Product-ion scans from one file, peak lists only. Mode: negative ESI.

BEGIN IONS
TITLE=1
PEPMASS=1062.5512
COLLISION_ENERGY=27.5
945.4948 18
944.4936 63
397.1342 23
309.2067 49
278.2206 18
277.2174 37
197.1173 26
176.0275 15
175.0241 100
171.1020 17
115.0025 59
101.0231 16
87.0075 51
75.0074 21
END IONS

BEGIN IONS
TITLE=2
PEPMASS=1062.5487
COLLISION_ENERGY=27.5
944.4876 36
397.1355 34
311.2214 41
309.2071 94
293.2123 39
291.1961 42
277.2180 30
197.1173 30
175.0234 57
115.0027 28
96.9588 100
87.0076 39
80.9640 37
79.9560 40
END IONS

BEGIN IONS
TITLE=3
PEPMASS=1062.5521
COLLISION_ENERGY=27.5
944.4953 35
397.1348 22
310.2109 34
309.2070 100
293.2131 17
292.1995 20
291.1970 50
277.2168 24
223.1335 31
209.1176 44
197.1174 22
175.0242 27
96.9588 21
87.0074 16
END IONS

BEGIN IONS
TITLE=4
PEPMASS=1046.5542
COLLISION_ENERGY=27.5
881.1221 22
794.2737 23
702.1669 28
620.4377 23
397.1363 28
310.2089 25
309.2049 68
294.2179 26
293.2125 100
291.1964 41
223.8250 22
209.0441 40
207.0500 37
121.0283 60
END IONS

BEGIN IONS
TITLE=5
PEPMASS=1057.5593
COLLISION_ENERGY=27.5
997.5354 9
415.1457 24
397.1346 46
309.2072 100
307.1914 60
291.1966 33
289.1810 60
245.1915 12
211.1334 11
209.1175 14
197.1176 31
113.0233 9
101.0234 18
89.0232 19
END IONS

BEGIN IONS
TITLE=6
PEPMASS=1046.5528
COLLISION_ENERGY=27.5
1014.5628 38
663.4128 35
398.1405 36
397.1340 48
310.2116 81
309.2063 81
295.2244 48
294.2159 69
293.2125 100
209.0453 79
207.0508 69
175.0241 49
121.0285 95
101.0232 48
END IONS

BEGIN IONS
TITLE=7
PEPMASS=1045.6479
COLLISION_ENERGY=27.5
751.4274 5
459.2232 17
310.2104 4
309.2071 57
294.2160 7
293.2122 100
291.1967 37
275.2018 5
253.0928 8
235.0818 5
224.1372 4
223.1335 88
205.1227 8
195.1384 16
END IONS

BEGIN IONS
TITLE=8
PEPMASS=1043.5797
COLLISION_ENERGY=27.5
691.3570 7
415.1459 20
397.1349 35
309.2071 61
294.2159 6
293.2122 100
291.1967 21
223.1331 6
211.1338 8
197.1179 17
195.1385 9
113.0234 7
101.0232 11
89.0233 10
END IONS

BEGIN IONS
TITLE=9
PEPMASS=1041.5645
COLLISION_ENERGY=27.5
981.5429 9
415.1451 17
397.1348 38
307.1914 47
294.2162 6
293.2123 100
289.1810 43
245.1908 9
209.1183 9
195.1382 7
191.1444 6
113.0232 7
101.0232 12
89.0233 13
END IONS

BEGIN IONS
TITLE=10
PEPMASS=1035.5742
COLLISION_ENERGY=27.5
725.3602 11
707.3480 4
637.4323 4
415.1457 12
397.1348 9
328.2209 7
327.2176 100
309.2072 4
229.1440 8
211.1333 11
171.1018 25
101.0232 4
89.0231 4
85.0283 7
END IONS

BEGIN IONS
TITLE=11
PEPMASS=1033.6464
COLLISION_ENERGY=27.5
739.4264 2
447.2230 3
309.2071 12
294.2159 9
293.2123 100
291.1969 6
275.2016 5
253.0927 4
227.1288 3
223.1335 6
211.1334 27
209.1181 2
197.1177 4
195.1383 8
END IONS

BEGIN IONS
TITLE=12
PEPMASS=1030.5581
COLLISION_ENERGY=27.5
952.3612 16
399.6971 16
398.1424 15
397.1347 27
309.2076 16
295.2185 35
294.2159 100
293.2134 100
207.0499 25
151.9637 17
130.8229 14
121.0285 24
101.0237 21
89.0231 18
END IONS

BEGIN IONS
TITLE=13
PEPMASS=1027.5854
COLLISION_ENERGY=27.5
415.1464 12
397.1348 34
310.2113 6
309.2071 100
292.1998 5
291.1967 48
277.2169 40
197.1181 6
171.1019 7
113.0234 5
101.0235 10
97.0282 9
89.0232 9
71.0126 14
END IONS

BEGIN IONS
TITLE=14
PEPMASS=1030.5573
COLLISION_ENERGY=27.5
908.0423 15
397.1336 20
314.1572 15
311.2136 26
310.2101 55
309.2072 100
293.2097 31
292.1994 37
291.1973 34
279.8403 15
278.2214 31
277.2170 24
255.2309 20
205.0453 16
END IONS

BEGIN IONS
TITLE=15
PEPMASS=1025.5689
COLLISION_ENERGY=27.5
687.3171 5
415.1449 10
397.1345 37
379.1252 6
307.1910 8
290.1849 7
289.1809 100
277.2171 41
125.0230 5
113.0233 7
109.0647 5
101.0233 10
89.0232 10
71.0125 11
END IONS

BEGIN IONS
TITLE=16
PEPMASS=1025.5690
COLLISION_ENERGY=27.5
415.1451 18
397.1350 80
307.1914 90
289.1808 88
277.2171 100
245.1910 14
235.0821 11
209.1177 16
125.0233 12
113.0233 17
101.0232 25
89.0231 25
87.0077 8
71.0125 29
END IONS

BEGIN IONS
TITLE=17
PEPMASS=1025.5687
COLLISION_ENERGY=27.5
415.1457 21
397.1347 64
379.1254 8
307.1913 95
289.1808 100
277.2172 87
245.1909 18
209.1175 16
191.1434 8
179.0551 9
113.0233 14
101.0232 21
89.0232 21
71.0125 22
END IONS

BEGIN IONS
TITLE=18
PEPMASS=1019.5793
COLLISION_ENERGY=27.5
415.1455 9
397.1345 6
328.2206 7
327.2175 100
309.2070 21
293.2122 19
291.1966 11
209.1178 4
197.1176 21
185.1175 24
171.1018 9
155.1069 8
141.0911 6
129.0910 12
END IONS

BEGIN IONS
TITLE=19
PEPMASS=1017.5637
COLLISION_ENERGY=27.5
707.3492 11
415.1457 19
397.1349 24
328.2210 8
327.2176 100
309.2070 43
291.1968 14
229.1441 9
211.1334 14
197.1177 12
171.1018 22
89.0232 9
85.0282 8
71.0125 11
END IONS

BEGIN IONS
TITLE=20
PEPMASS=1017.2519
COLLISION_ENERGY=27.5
568.1390 11
567.1354 100
449.1096 6
447.1140 9
429.1042 8
329.0664 8
167.0341 20
152.0106 45
137.0235 11
125.0234 9
109.0288 5
108.0206 24
93.0334 9
81.0334 5
END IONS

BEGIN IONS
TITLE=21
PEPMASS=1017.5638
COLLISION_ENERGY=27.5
707.3491 9
415.1457 20
397.1349 23
328.2207 7
327.2176 100
309.2070 52
291.1965 27
229.1438 9
211.1334 13
171.1018 20
101.0232 9
89.0232 9
85.0282 7
71.0126 11
END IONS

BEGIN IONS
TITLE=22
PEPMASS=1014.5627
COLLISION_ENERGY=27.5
294.2158 48
293.2126 100
277.3267 30
207.1515 27
148.9652 25
71.0872 53
71.0127 35
END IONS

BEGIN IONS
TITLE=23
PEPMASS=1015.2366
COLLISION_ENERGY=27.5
594.1540 15
593.1511 100
473.1089 6
421.0778 19
383.0774 16
354.0695 4
353.0666 31
331.0455 11
325.0706 4
301.0354 20
297.0768 9
273.0408 3
271.0255 3
258.0168 6
END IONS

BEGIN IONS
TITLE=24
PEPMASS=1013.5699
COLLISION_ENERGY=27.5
1013.5675 13
707.3489 17
689.3402 11
415.1457 9
397.1349 31
323.2227 54
310.2100 6
309.2071 100
291.1966 65
179.0555 6
113.0233 8
101.0232 14
89.0232 16
71.0126 16
END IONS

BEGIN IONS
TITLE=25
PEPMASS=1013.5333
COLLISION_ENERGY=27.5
995.5214 36
397.1351 51
327.2180 62
325.2019 56
307.1912 100
293.2118 59
289.1808 98
209.1177 45
175.0240 46
174.0163 48
171.1018 50
101.0232 29
72.9918 34
71.0125 45
END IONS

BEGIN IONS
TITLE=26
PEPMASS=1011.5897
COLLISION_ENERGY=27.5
415.1449 11
397.1348 33
379.1244 5
294.2152 7
293.2122 100
277.2173 34
275.2014 5
235.0817 4
223.1336 4
195.1380 8
113.0234 4
101.0231 8
89.0232 9
71.0125 11
END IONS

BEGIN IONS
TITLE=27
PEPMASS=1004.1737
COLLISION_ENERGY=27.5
526.0997 8
478.0708 8
477.0674 68
403.0679 5
302.0388 7
301.0352 100
283.0247 31
255.0305 6
178.9979 15
163.0027 4
151.0028 24
121.0284 6
109.0285 3
107.0127 6
END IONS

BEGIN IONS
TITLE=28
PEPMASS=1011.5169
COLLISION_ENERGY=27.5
325.2022 32
309.2071 45
307.1916 38
293.2125 100
291.1964 26
209.1180 27
175.0241 73
174.0162 86
142.9976 44
115.0026 52
112.9870 27
87.0075 34
72.9918 38
71.0125 34
END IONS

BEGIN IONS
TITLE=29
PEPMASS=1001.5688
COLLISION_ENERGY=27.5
707.3492 7
415.1458 22
397.1349 31
328.2209 8
327.2176 100
309.2072 8
293.2123 58
229.1439 8
211.1335 10
171.1018 23
101.0233 9
89.0232 9
85.0282 9
71.0126 12
END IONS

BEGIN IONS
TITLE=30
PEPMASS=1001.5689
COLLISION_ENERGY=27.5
725.3594 8
707.3495 7
415.1457 19
397.1349 18
328.2208 8
327.2175 100
309.2068 9
293.2122 41
229.1441 8
211.1333 12
171.1018 20
89.0231 7
85.0282 7
71.0125 9
END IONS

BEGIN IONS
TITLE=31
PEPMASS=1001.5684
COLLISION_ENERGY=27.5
1001.5702 13
709.3632 9
415.1456 17
397.1350 37
343.2122 16
311.2227 100
309.2071 81
293.2121 13
291.1967 23
211.1334 10
197.1176 14
101.0232 15
89.0231 16
71.0125 19
END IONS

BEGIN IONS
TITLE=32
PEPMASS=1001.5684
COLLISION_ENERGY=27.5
1001.5672 16
709.3636 10
707.3491 9
415.1455 9
397.1349 22
312.2258 7
311.2226 100
309.2071 73
293.2121 10
291.1967 23
195.1383 11
101.0232 11
89.0231 12
71.0125 16
END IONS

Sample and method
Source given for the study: Bombax ceiba
Acquired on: Q Exactive
Data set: Reference metabolome of Bombax ceiba, several tissues, redundant spectra removed
